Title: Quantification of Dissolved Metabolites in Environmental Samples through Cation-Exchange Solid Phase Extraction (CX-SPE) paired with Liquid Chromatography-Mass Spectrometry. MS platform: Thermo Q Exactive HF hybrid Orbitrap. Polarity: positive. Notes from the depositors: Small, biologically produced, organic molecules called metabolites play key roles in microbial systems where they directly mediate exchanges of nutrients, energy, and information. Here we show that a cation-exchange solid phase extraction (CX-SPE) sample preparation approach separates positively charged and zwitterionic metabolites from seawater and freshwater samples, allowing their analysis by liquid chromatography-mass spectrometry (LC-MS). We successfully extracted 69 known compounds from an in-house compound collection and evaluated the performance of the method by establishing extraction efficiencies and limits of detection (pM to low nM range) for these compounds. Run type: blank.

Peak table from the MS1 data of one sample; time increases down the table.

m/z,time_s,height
104.107,279,2.3e4
240.142,279,2.1e4
244.118,279,1.8e4
308.197,279,1.8e4
369.101,280,2.6e4
227.183,280,2.4e4
217.107,280,2.1e4
246.134,280,1.9e4
134.097,280,1.5e4
227.301,281,2.2e4
344.228,281,1.9e4
180.113,281,1.7e4
211.108,281,1.7e4
121.076,281,1.5e4
226.053,283,2.2e4
164.107,283,1.9e4
294.134,283,1.9e4
106.066,283,1.8e4
398.265,283,1.6e4
273.975,284,2.4e4
170.118,284,2.3e4
118.069,284,2.3e4
151.033,284,2.1e4
86.097,284,1.9e4
410.183,284,1.9e4
82.053,284,1.8e4
485.063,284,1.6e4
384.978,284,1.6e4
224.092,284,1.4e4
302.305,285,3.7e4
445.667,285,3.0e4
550.710,285,2.2e4
144.081,285,1.8e4
105.045,286,1.2e5
292.036,286,8.7e4
275.277,286,3.8e4
187.050,286,3.7e4
340.123,286,3.1e4
165.139,286,2.3e4
277.155,286,2.0e4
